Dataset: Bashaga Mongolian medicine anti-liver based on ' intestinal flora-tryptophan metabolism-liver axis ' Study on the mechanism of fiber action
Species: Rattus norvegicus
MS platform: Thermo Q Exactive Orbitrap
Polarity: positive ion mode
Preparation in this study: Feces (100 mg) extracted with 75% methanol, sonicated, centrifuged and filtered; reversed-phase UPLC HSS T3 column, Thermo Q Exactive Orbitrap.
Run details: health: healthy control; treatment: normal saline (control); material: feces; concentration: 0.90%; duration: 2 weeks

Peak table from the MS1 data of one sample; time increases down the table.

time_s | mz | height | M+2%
349 | 559.2367 | 1.8e5 | -
349 | 513.3195 | 1.6e5 | -
349 | 191.1068 | 1.5e5 | -
349 | 365.2673 | 1.5e5 | -
349 | 130.1645 | 1.4e5 | -
349 | 177.0550 | 1.4e5 | -
349 | 211.0040 | 1.3e5 | -
351 | 443.3525 | 1.5e6 | -
351 | 441.3372 | 1.5e6 | -
351 | 177.1641 | 7.2e5 | -
351 | 237.1124 | 4.2e5 | -
351 | 189.1641 | 3.1e5 | -
351 | 265.1800 | 2.6e5 | -
351 | 207.1746 | 1.4e5 | -
351 | 325.2739 | 1.3e5 | -
353 | 439.3210 | 2.0e6 | -
353 | 375.2897 | 1.7e6 | -
353 | 716.3701 | 1.3e6 | -
353 | 256.3001 | 1.1e6 | -
353 | 466.3357 | 1.1e6 | -
353 | 339.2686 | 9.6e5 | -
353 | 721.3254 | 7.1e5 | -
353 | 304.3001 | 6.5e5 | -
353 | 337.1987 | 5.8e5 | -
353 | 410.2176 | 5.3e5 | -
353 | 448.3252 | 4.4e5 | -
353 | 112.5201 | 3.3e5 | -
353 | 804.4581 | 3.3e5 | -
353 | 315.2169 | 3.2e5 | -
353 | 453.3365 | 3.2e5 | -
353 | 411.3262 | 3.0e5 | -
353 | 515.3714 | 2.6e5 | -
353 | 503.3712 | 2.6e5 | -
353 | 251.2007 | 2.4e5 | -
353 | 401.2322 | 2.3e5 | -
353 | 809.4144 | 2.3e5 | -
353 | 529.3195 | 2.0e5 | -
353 | 215.1796 | 2.0e5 | -
353 | 519.3143 | 1.9e5 | -
353 | 175.1120 | 1.5e5 | -
353 | 321.2579 | 1.3e5 | -
353 | 259.2059 | 1.3e5 | -
355 | 427.3576 | 9.1e5 | -
355 | 411.3624 | 7.2e5 | -
355 | 448.2439 | 6.2e5 | -
355 | 488.2462 | 2.8e5 | -
355 | 289.2165 | 1.8e5 | -
355 | 139.0751 | 1.8e5 | -
358 | 261.1487 | 2.6e5 | -
360 | 418.3318 | 1.3e6 | -
360 | 343.2635 | 5.6e5 | -
360 | 307.2271 | 4.3e5 | -
360 | 266.2845 | 2.8e5 | -
360 | 365.2303 | 2.4e5 | -
360 | 598.3374 | 2.1e5 | -
362 | 505.4117 | 2.0e6 | -
362 | 773.4937 | 1.7e6 | -
362 | 407.3022 | 1.2e6 | -
362 | 414.2155 | 7.2e5 | -
362 | 459.3480 | 6.3e5 | -
362 | 528.3174 | 6.2e5 | -
362 | 449.3492 | 5.5e5 | -
362 | 337.2526 | 4.1e5 | -
362 | 487.3421 | 3.9e5 | -
362 | 228.1203 | 3.7e5 | -
362 | 370.2954 | 3.6e5 | -
362 | 573.3174 | 3.4e5 | -
362 | 203.1281 | 3.1e5 | -
362 | 396.3476 | 1.7e5 | -
362 | 133.5303 | 1.4e5 | -
362 | 125.0964 | 1.4e5 | -
362 | 157.9887 | 1.4e5 | -
362 | 351.2533 | 1.3e5 | -
364 | 358.2954 | 1.4e6 | -
364 | 582.3430 | 9.4e5 | -
364 | 616.4270 | 8.2e5 | -
364 | 409.3440 | 7.7e5 | -
364 | 439.3567 | 6.8e5 | -
364 | 146.0603 | 5.7e5 | -
364 | 457.3681 | 4.0e5 | -
364 | 192.0656 | 3.0e5 | -
364 | 421.3462 | 2.3e5 | -
364 | 393.3144 | 1.8e5 | -
364 | 123.0492 | 1.5e5 | -
364 | 267.2322 | 1.5e5 | -
364 | 336.2383 | 1.4e5 | -
364 | 102.1283 | 1.4e5 | -
364 | 114.1280 | 1.4e5 | -
364 | 167.1433 | 1.3e5 | -
366 | 299.2583 | 1.6e6 | -
366 | 323.2219 | 1.3e6 | -
366 | 316.3212 | 1.0e6 | -
366 | 389.3165 | 5.4e5 | -
366 | 162.0552 | 4.2e5 | -
366 | 305.2112 | 3.6e5 | -
366 | 208.0606 | 2.4e5 | -
366 | 132.0354 | 2.4e5 | -
369 | 437.1939 | 1.8e6 | -
369 | 460.2698 | 1.2e6 | -
369 | 432.2386 | 1.1e6 | -
369 | 119.0859 | 6.4e5 | -
369 | 446.2542 | 5.1e5 | -
369 | 453.1678 | 3.3e5 | -
369 | 281.1386 | 2.8e5 | -
369 | 527.3848 | 2.4e5 | -
371 | 295.2271 | 1.2e6 | -
371 | 330.3369 | 1.1e6 | -
371 | 297.2427 | 6.4e5 | -
371 | 533.2937 | 4.9e5 | -
371 | 337.2353 | 3.8e5 | -
371 | 319.1907 | 2.5e5 | -
371 | 347.2220 | 2.4e5 | -
371 | 289.1800 | 1.4e5 | -
373 | 158.9616 | 1.2e6 | -
373 | 141.9589 | 1.2e6 | -
373 | 199.9882 | 1.1e6 | -
373 | 122.5475 | 1.1e6 | -
373 | 199.9757 | 7.0e5 | -
373 | 371.2584 | 6.5e5 | -
373 | 389.2690 | 5.5e5 | -
373 | 323.2583 | 4.9e5 | -
373 | 110.5191 | 4.2e5 | -
373 | 452.4215 | 4.2e5 | -
373 | 180.9902 | 4.1e5 | -
373 | 130.5336 | 4.0e5 | -
373 | 112.5201 | 4.0e5 | -
373 | 411.2898 | 2.7e5 | -
373 | 186.9566 | 2.6e5 | -
373 | 159.9694 | 2.5e5 | -
373 | 203.9714 | 2.4e5 | -
373 | 584.4316 | 2.3e5 | -
373 | 499.3402 | 2.3e5 | -
373 | 346.3320 | 2.2e5 | -
373 | 339.2897 | 2.0e5 | -
373 | 167.9988 | 1.9e5 | -
373 | 227.9830 | 1.6e5 | -
373 | 200.9727 | 1.6e5 | -
373 | 353.2690 | 1.5e5 | -
373 | 118.0867 | 1.3e5 | -
373 | 250.1567 | 1.3e5 | -
373 | 225.1852 | 1.3e5 | -
375 | 630.4061 | 8.0e5 | -
375 | 295.1908 | 7.6e5 | -
375 | 390.3216 | 7.3e5 | -
375 | 598.3071 | 3.5e5 | -
375 | 301.2377 | 2.7e5 | -
375 | 448.3253 | 2.7e5 | -
375 | 332.1988 | 2.0e5 | -
375 | 151.0757 | 1.7e5 | -
375 | 130.1643 | 1.5e5 | -
377 | 286.3107 | 1.0e6 | -
377 | 219.1381 | 3.1e5 | -
377 | 335.2197 | 3.1e5 | -
377 | 449.3263 | 1.7e5 | -
379 | 774.4118 | 9.5e5 | -
379 | 612.3229 | 8.4e5 | -
379 | 547.2723 | 8.1e5 | -
379 | 779.3667 | 5.4e5 | -
379 | 445.2783 | 3.7e5 | -
379 | 281.2954 | 3.2e5 | -
379 | 405.3119 | 3.0e5 | -
379 | 700.4114 | 2.7e5 | -
379 | 617.2777 | 2.6e5 | -
379 | 225.1487 | 2.5e5 | -
379 | 440.3242 | 2.5e5 | -
379 | 195.1384 | 2.4e5 | -
379 | 257.1148 | 1.6e5 | -
379 | 207.1382 | 1.5e5 | -
379 | 445.2419 | 1.4e5 | -
382 | 483.3450 | 7.7e5 | -
382 | 461.3638 | 7.7e5 | -
382 | 367.2999 | 6.8e5 | -
382 | 251.1644 | 6.6e5 | -
382 | 235.1332 | 6.6e5 | -
382 | 368.3024 | 3.1e5 | -
382 | 456.3545 | 2.6e5 | -
384 | 314.3055 | 1.5e6 | -
384 | 452.2775 | 1.3e6 | -
384 | 141.9588 | 1.3e6 | -
384 | 268.1154 | 9.1e5 | -
384 | 105.0341 | 7.0e5 | -
384 | 233.1539 | 5.0e5 | -
384 | 247.1697 | 4.6e5 | -
384 | 180.9901 | 3.6e5 | -
384 | 110.5208 | 3.5e5 | -
384 | 377.3205 | 3.2e5 | -
384 | 187.1485 | 3.1e5 | -
384 | 173.1328 | 2.8e5 | -
384 | 224.0119 | 2.7e5 | -
384 | 395.3314 | 2.5e5 | -
384 | 193.1590 | 2.2e5 | -
384 | 288.6288 | 2.1e5 | -
384 | 471.3112 | 2.1e5 | -
384 | 299.1715 | 1.9e5 | -
384 | 181.0650 | 1.7e5 | -
384 | 231.1384 | 1.6e5 | -
384 | 299.9130 | 1.6e5 | -
384 | 466.3330 | 1.5e5 | -
386 | 177.1640 | 1.2e6 | -
386 | 327.2532 | 1.0e6 | -
